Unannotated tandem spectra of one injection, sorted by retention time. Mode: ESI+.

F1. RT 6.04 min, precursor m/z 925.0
922.0; 100
923.0; 37
790.0; 10
678.0; 10
791.0; 7
566.0; 5
321.9; 3
454.0; 3

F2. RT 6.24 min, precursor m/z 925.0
922.0; 100
923.0; 40
790.0; 14
678.0; 10
566.0; 8
321.9; 5
679.0; 5
341.9; 3

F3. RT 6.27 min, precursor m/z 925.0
922.0; 100
923.0; 36
790.0; 10
566.0; 8
678.0; 7
679.0; 4
321.9; 4
453.9; 4
567.0; 3

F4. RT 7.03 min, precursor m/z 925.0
922.0; 100
923.0; 42
678.0; 10
790.0; 9
566.0; 5
791.0; 5
454.9; 3
656.0; 3

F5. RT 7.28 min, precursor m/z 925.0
922.0; 100
923.0; 34
678.0; 12
790.0; 10
566.0; 6
791.0; 4
453.9; 4
546.0; 4

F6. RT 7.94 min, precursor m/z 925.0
922.0; 100
923.0; 51
790.0; 13
678.0; 13
566.0; 11
791.0; 6
321.9; 4
454.9; 3

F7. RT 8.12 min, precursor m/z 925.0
922.0; 100
923.0; 39
790.0; 19
678.0; 13
791.0; 6
566.0; 5
321.9; 5
546.0; 5
679.0; 4
433.9; 4
659.0; 4

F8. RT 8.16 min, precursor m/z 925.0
922.0; 100
923.0; 36
790.0; 14
678.0; 8
566.0; 7
454.0; 5
321.9; 3
658.0; 3

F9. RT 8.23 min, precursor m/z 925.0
922.0; 100
923.0; 34
790.0; 14
678.0; 12
791.0; 8
566.0; 5
544.0; 4
566.9; 3

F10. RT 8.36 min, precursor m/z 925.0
922.0; 100
923.0; 32
790.0; 10
678.0; 10
566.0; 5
321.9; 4
567.0; 3
791.0; 3
176.0; 3
679.0; 3

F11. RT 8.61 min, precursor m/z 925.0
922.0; 100
923.0; 53
678.0; 14
790.0; 9
546.0; 6
566.0; 6
791.0; 6
679.0; 5
567.0; 3
433.9; 3

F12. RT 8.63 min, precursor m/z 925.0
922.0; 100
923.0; 35
790.0; 11
678.0; 9
566.0; 6
319.9; 3

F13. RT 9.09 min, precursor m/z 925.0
922.0; 100
923.0; 34
790.0; 13
678.0; 10
566.0; 7
453.9; 6
433.9; 5
679.0; 4
791.0; 3

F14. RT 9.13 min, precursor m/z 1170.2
249.2; 100
944.0; 40
218.7; 10
250.2; 10
828.7; 9
251.1; 8
171.6; 8
782.7; 8
133.4; 7
249.1; 7
280.6; 7
973.7; 7
128.7; 7
553.9; 7
406.2; 7
251.2; 6
770.9; 6
252.9; 6
617.8; 6
226.9; 6
799.2; 6
862.6; 6
909.7; 6
164.2; 6
252.9; 6
986.5; 6
1027.1; 6
426.0; 6
697.9; 6
785.0; 6
1040.5; 6
191.3; 5
462.7; 5
945.0; 5

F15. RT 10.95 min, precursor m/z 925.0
922.0; 100
923.0; 44
790.0; 14
566.0; 13
678.0; 10
247.9; 7
791.0; 5
433.9; 5
679.0; 5
250.9; 4
658.0; 4
453.9; 4
411.9; 3
923.3; 3
676.0; 3

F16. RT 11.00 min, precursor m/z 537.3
537.3; 100
258.4; 12
375.8; 12
313.1; 11
537.0; 11
181.3; 11
176.0; 10
197.0; 10
335.0; 10
350.2; 10
529.1; 10
537.4; 9
233.1; 9
500.0; 9
129.0; 9
188.0; 9
335.9; 9
407.8; 9
472.5; 9
228.9; 9
314.8; 9
317.0; 9
360.1; 9
404.5; 9
249.9; 9
305.2; 9
323.8; 9
367.9; 8
193.0; 8
299.1; 8
537.5; 5

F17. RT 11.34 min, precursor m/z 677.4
677.4; 100
515.3; 37
516.3; 15
517.3; 8
365.1; 7
452.6; 7
135.0; 6
104.8; 5
326.9; 5
652.8; 5
341.5; 5
411.9; 5
557.3; 5
516.0; 5
490.8; 5
561.5; 5
216.9; 5
233.1; 5
293.3; 5
355.9; 5
421.1; 5
507.4; 5
516.1; 5
238.0; 4
259.1; 4
294.9; 4
674.7; 4
241.8; 4
347.1; 4
677.7; 4
648.4; 4
675.5; 4
677.3; 4
165.9; 4
299.1; 4
441.3; 4

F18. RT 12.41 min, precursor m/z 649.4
649.4; 100
127.0; 6
259.9; 6
361.8; 5
337.1; 5
389.2; 5
646.4; 5
266.0; 5
159.0; 5
175.0; 5
216.9; 5
270.9; 5
388.9; 5
220.9; 5
626.0; 5
174.9; 4
601.1; 4
227.1; 4
483.2; 4
576.1; 4
435.3; 4
215.7; 4
359.2; 4
586.3; 4
600.4; 4
613.2; 4
640.2; 4
585.6; 4
598.5; 4
240.0; 4
517.1; 4
238.9; 4
318.4; 4
379.2; 4
647.4; 4
252.9; 4

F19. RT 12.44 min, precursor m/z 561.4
561.4; 100
441.3; 5
529.8; 5
340.8; 4
393.2; 4
561.3; 4
349.1; 4
561.3; 4
381.8; 4
398.3; 4
425.3; 4
136.3; 4
214.7; 4
452.4; 4
263.2; 3
372.3; 3
471.1; 3
561.5; 3
559.9; 3

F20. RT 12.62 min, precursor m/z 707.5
707.5; 100
159.0; 12
215.2; 10
320.9; 9
707.4; 9
301.2; 9
333.9; 9
265.6; 9
288.9; 9
466.5; 9
161.0; 8
170.2; 8
335.2; 8
517.4; 8
704.4; 7
227.0; 7
389.8; 7
430.9; 7
633.7; 7
109.3; 7
486.2; 7
549.0; 7
298.9; 6
353.9; 6
354.1; 6
204.9; 6
439.2; 6
537.0; 6
705.6; 6
181.1; 6
242.9; 6
352.9; 6
460.9; 6
688.4; 6
200.9; 6
659.8; 6

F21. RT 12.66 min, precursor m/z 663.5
663.5; 100
345.8; 10
288.1; 10
386.3; 10
241.6; 10
473.7; 10
213.1; 9
405.2; 8
320.9; 8
252.9; 8
362.9; 8
457.3; 7
515.1; 7
493.3; 7
200.1; 7
227.0; 7
498.3; 7
551.3; 7
661.6; 7
661.9; 7
198.2; 6
256.1; 6
312.4; 6
634.9; 6
503.4; 6
266.0; 6
280.9; 6
325.3; 6
333.1; 6
384.1; 6
386.2; 6
568.7; 6
663.6; 6
661.5; 6
184.9; 6
311.3; 5

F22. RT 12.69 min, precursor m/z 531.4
531.4; 100
178.1; 3
295.7; 3
367.7; 3
301.2; 3
418.3; 3
184.9; 3
432.7; 3
521.4; 3
199.6; 3
374.5; 3
495.3; 3
430.3; 2
289.1; 2
291.4; 2
460.7; 2
531.3; 2
188.8; 2
401.3; 2
516.2; 2
159.0; 2
146.1; 2
218.7; 2
335.3; 2
393.1; 2
414.2; 2
447.3; 2
527.7; 2
200.1; 2
331.1; 2
440.0; 2
531.2; 2
529.8; 2

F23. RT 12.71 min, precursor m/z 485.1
485.1; 100
170.5; 51
209.5; 50
286.2; 43
439.4; 38
165.9; 37
185.2; 36
163.7; 35
165.0; 35
444.0; 34
483.5; 34
308.6; 33
404.6; 33
485.3; 33
389.7; 32
432.2; 32
174.9; 31
255.7; 31

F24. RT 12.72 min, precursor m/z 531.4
531.4; 100
159.0; 14
379.3; 11
448.0; 9
192.1; 8
252.9; 8
399.2; 8
175.9; 7
329.2; 7
309.0; 7
431.2; 7
475.4; 7
379.2; 7
425.6; 6
100.6; 6
318.2; 6
367.7; 6
531.5; 6
241.1; 6
290.3; 6
353.9; 6

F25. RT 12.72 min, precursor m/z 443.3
443.3; 100
96.1; 8
309.1; 7
401.3; 7
176.6; 7
374.3; 6
345.2; 6
257.2; 6
230.6; 5
204.0; 5
217.1; 5
337.1; 5
363.8; 5
435.8; 5
443.6; 5
206.4; 5
281.3; 5
173.3; 4
309.2; 4
213.5; 4
317.4; 4
347.5; 4
382.7; 4
395.9; 4

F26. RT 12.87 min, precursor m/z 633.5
633.5; 100
227.0; 27
159.0; 19
393.1; 9
633.3; 8
305.2; 6
113.8; 6
130.7; 6
331.1; 6
130.8; 5
218.9; 5
475.1; 5
631.5; 5
633.2; 5
158.1; 5
633.6; 5
326.7; 4
295.9; 4
264.2; 4
147.0; 4
207.2; 4
513.4; 4
337.0; 4
494.8; 4
286.5; 4
312.6; 4
563.2; 4
184.9; 4
192.0; 4
224.9; 4
295.2; 4
463.1; 4
358.1; 4
410.3; 4
469.2; 4
575.4; 4

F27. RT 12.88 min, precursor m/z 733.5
733.5; 100
227.0; 18
159.0; 13
362.9; 11
130.0; 10
266.0; 10
731.4; 9
270.9; 9
228.0; 9
325.2; 9
95.1; 9
173.0; 8
177.2; 8
660.7; 8
217.2; 7
363.2; 7
391.3; 7
393.2; 7
337.9; 7
569.5; 7
430.9; 6
617.4; 6
199.0; 6
282.1; 6
401.9; 6
178.0; 6
339.2; 6
339.2; 6
402.1; 6
605.1; 6
190.2; 6
205.8; 6
407.4; 6
484.1; 6
684.2; 6
561.4; 5

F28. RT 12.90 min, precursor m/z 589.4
589.4; 100
587.5; 17
126.4; 7
130.0; 6
252.9; 6
143.1; 6
462.1; 6
177.1; 5
293.2; 5
411.3; 5
197.0; 5
451.2; 5
489.2; 5
343.2; 5
191.0; 5
421.2; 5
569.8; 5
255.0; 5
227.0; 5
385.2; 4
353.4; 4
371.2; 4
567.5; 4
589.3; 4
587.4; 4
422.1; 4
545.4; 4
555.9; 3

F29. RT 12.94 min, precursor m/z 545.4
545.4; 100
477.4; 13
511.8; 12
543.4; 12
431.5; 10
527.8; 10
270.2; 9
454.2; 9
188.1; 9
318.7; 8
492.4; 8
543.3; 8
233.2; 8
413.3; 7
479.3; 7
487.4; 7
333.8; 7
472.5; 7
184.9; 6
511.3; 6

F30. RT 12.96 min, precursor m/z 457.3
457.3; 100
417.2; 8
187.1; 8
168.6; 8
122.1; 7
457.4; 7
457.2; 6
455.3; 6
387.4; 6
437.5; 6
346.8; 6
236.2; 5
166.6; 5
316.8; 5
415.6; 5
444.9; 5
208.8; 5
185.0; 5
421.6; 5
450.5; 5
455.4; 5
457.2; 5

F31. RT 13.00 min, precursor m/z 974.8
227.0; 100
362.9; 57
430.9; 53
159.0; 37
270.6; 13
255.9; 12
167.6; 12
266.0; 12
633.6; 12
95.6; 12
228.0; 11
245.0; 11
431.9; 11
912.6; 11
371.2; 11
497.1; 10
972.7; 10
493.3; 10
229.0; 10
226.6; 10
242.9; 10
405.1; 10
469.9; 10
676.8; 10
516.9; 9
702.8; 9
974.7; 9
410.8; 9
680.1; 9
681.3; 9
770.8; 9
858.3; 9
155.7; 9
220.8; 9
234.1; 9
253.1; 9

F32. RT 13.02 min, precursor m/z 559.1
559.1; 100
559.5; 24
559.4; 18
357.2; 12
432.3; 11
227.0; 10
558.9; 10
281.3; 10
149.1; 9
469.3; 9
358.2; 9
224.0; 8
239.9; 8
276.1; 8
440.3; 8
403.2; 8
319.2; 8
130.0; 7
483.6; 7
503.3; 7
559.4; 7
557.4; 5

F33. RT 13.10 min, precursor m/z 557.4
301.2; 100
557.4; 75
302.2; 18
367.2; 13
298.4; 9
195.6; 9
156.4; 9
217.2; 8
221.0; 8
337.2; 8
506.8; 8
261.2; 8
555.5; 8
554.9; 7
179.1; 7
524.1; 7
147.0; 7
286.7; 7
337.9; 7
401.4; 7
493.4; 6
297.1; 6
319.2; 6
474.3; 6
199.0; 6
216.5; 6
303.2; 6
533.3; 6
554.7; 6
555.4; 5

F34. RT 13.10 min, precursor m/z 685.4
685.4; 100
650.4; 17
359.0; 11
233.1; 10
651.9; 10
397.6; 10
683.7; 9
416.3; 9
144.4; 9
643.5; 9
683.0; 9
343.0; 8
391.2; 8
485.4; 8
533.8; 8
619.5; 8
685.6; 8
685.6; 8
175.1; 8
209.9; 8
455.3; 8
621.5; 8
132.9; 7
227.0; 7
301.2; 7
313.7; 7
510.9; 7
649.5; 7
651.4; 7
683.5; 7
376.2; 7
371.2; 7
434.4; 7
653.5; 7
427.3; 7
259.1; 7

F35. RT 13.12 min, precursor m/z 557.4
557.4; 100
401.9; 35
301.2; 30
407.6; 30
227.0; 27
237.0; 27
141.1; 26
302.2; 25
555.8; 25
218.1; 24
124.4; 23
234.8; 23
457.7; 23
337.9; 21
550.4; 20
198.1; 20
380.0; 20
528.4; 20
349.2; 19
133.1; 18
184.3; 18
301.3; 18
557.4; 18
357.1; 18
555.4; 15

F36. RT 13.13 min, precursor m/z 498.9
227.0; 100
159.0; 57
172.1; 23
458.1; 22
456.1; 19
354.1; 16
254.1; 14
287.0; 13
499.1; 12
285.0; 12
455.1; 11
156.1; 11
271.0; 11
263.4; 11
188.1; 11
226.9; 11
353.1; 10
286.0; 10
289.0; 10
118.8; 10
145.9; 10
496.3; 10
143.5; 10
158.6; 10
228.9; 10
273.0; 10
395.2; 10
397.2; 9
113.6; 9
128.1; 9
301.2; 9
428.2; 9
114.1; 9
125.3; 9
279.8; 9
362.9; 9

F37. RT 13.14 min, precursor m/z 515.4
515.4; 100
513.4; 15
391.8; 4
447.5; 4
452.9; 4
378.5; 4
194.1; 4
176.0; 4
198.0; 3
264.9; 3
401.7; 3
216.6; 3
242.9; 3
421.4; 3
462.5; 3
128.9; 3
173.1; 3
421.2; 3
159.0; 3
172.1; 3
222.5; 3
498.3; 3
269.1; 3
376.5; 3
515.1; 3
513.5; 2
515.5; 2

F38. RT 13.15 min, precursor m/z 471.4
471.4; 100
469.4; 15
130.0; 6
104.3; 5
460.5; 5
468.4; 5
238.9; 4
188.4; 4
260.5; 4
374.9; 4
286.0; 4
293.6; 3
159.0; 3
231.5; 3
427.4; 3
469.2; 3
119.0; 3
167.0; 3
201.0; 3
429.2; 3
303.8; 3
319.5; 3
352.3; 3
357.2; 3
281.7; 3
267.0; 3
433.5; 3
469.6; 3
153.2; 3
463.9; 3
101.1; 3
261.1; 3
116.1; 3
169.8; 3
288.8; 3
471.1; 3

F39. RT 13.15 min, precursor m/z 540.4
540.4; 100
538.4; 29
471.2; 13
159.0; 12
499.2; 12
363.2; 12
409.2; 12
135.0; 10
540.6; 10
471.3; 10
181.9; 9
282.3; 9
237.7; 9
122.1; 9
130.0; 9
184.9; 9
222.0; 9
236.5; 9
266.0; 9
282.2; 8
198.0; 8
199.0; 8
243.9; 8
221.2; 8
242.1; 8
284.2; 8
538.6; 8
191.1; 7
369.9; 7
403.1; 7
472.3; 7
497.4; 7
268.9; 7
199.1; 7
297.1; 7
297.3; 7

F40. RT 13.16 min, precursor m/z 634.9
226.9; 100
159.0; 85
151.0; 13
430.9; 13
311.3; 12
295.0; 11
629.4; 11
289.1; 11
501.0; 10
177.0; 10
202.1; 9
407.3; 9
152.4; 9
227.5; 9
501.2; 9
327.2; 8
598.4; 8
252.9; 8
283.3; 8
599.8; 8
116.4; 8
406.3; 8
435.9; 7
356.2; 7
470.3; 7
127.6; 7

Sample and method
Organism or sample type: Psychotria capitata
Acquired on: impact
Study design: Leaf extracts of several Rubiaceae species (Psychotria, Palicourea, Coussarea) were profiled by LC-MS for metabolite comparison across species. Samples were run at different dilutions with several biological replicates per species.
Preparation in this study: Plant extracts analysed at 10x, 20x or 100x dilution by LC-MS/MS on a Bruker impact QTOF.
This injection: dose: 100x dilution; material: plant extract
Dataset: Psychotria Plant Extracts
Repository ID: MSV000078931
